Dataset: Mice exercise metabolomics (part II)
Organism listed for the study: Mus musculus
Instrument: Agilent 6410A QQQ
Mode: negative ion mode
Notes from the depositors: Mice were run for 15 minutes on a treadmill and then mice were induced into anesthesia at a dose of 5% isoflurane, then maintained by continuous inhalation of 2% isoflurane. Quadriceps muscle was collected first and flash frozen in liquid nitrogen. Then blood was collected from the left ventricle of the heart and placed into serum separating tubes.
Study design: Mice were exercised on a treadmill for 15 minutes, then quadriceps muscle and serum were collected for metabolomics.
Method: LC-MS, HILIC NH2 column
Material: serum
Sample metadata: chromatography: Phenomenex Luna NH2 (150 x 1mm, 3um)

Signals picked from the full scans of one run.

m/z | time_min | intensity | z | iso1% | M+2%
121.034 | 21.51 | 8.4e2 | - | - | -
174.956 | 21.53 | 1.9e3 | - | - | -
209.940 | 21.53 | 1.8e3 | - | - | -
257.824 | 21.53 | 1.4e3 | - | - | -
475.844 | 21.53 | 6.9e2 | - | - | -
337.899 | 21.55 | 1.6e3 | - | - | -
191.024 | 21.55 | 1.1e3 | - | - | -
380.908 | 21.55 | 8.2e2 | - | - | -
477.265 | 21.55 | 8.0e2 | - | - | -
365.888 | 21.55 | 6.9e2 | - | - | -
194.910 | 21.56 | 1.6e3 | - | - | -
274.885 | 21.56 | 1.5e3 | - | - | -
518.850 | 21.56 | 8.7e2 | - | - | -
174.962 | 21.58 | 1.7e3 | - | - | -
352.862 | 21.58 | 8.3e2 | - | - | -
233.064 | 21.58 | 7.8e2 | - | - | -
134.898 | 21.58 | 7.3e2 | - | - | -
997.019 | 21.58 | 7.2e2 | - | - | -
248.973 | 21.60 | 1.3e3 | - | - | -
299.824 | 21.60 | 1.2e3 | - | - | -
156.946 | 21.60 | 9.2e2 | - | - | -
311.910 | 21.61 | 1.9e3 | - | - | -
209.068 | 21.61 | 7.3e2 | - | - | -
116.963 | 21.63 | 8.9e2 | - | - | -
331.919 | 21.63 | 8.5e2 | - | - | -
260.923 | 21.65 | 1.1e3 | - | - | -
289.912 | 21.65 | 1.0e3 | - | - | -
171.139 | 21.65 | 8.7e2 | - | - | -
221.844 | 21.65 | 7.3e2 | - | - | -
335.903 | 21.66 | 1.6e3 | - | - | -
257.820 | 21.66 | 1.3e3 | - | - | -
261.059 | 21.66 | 9.7e2 | - | - | -
219.848 | 21.66 | 9.6e2 | - | - | -
199.806 | 21.68 | 1.2e3 | - | - | -
198.955 | 21.68 | 1.1e3 | - | - | -
197.810 | 21.70 | 2.2e3 | - | - | -
297.825 | 21.70 | 1.9e3 | - | - | -
143.111 | 21.70 | 1.2e3 | - | - | -
208.077 | 21.70 | 8.3e2 | - | - | -
255.824 | 21.71 | 1.3e3 | - | - | -
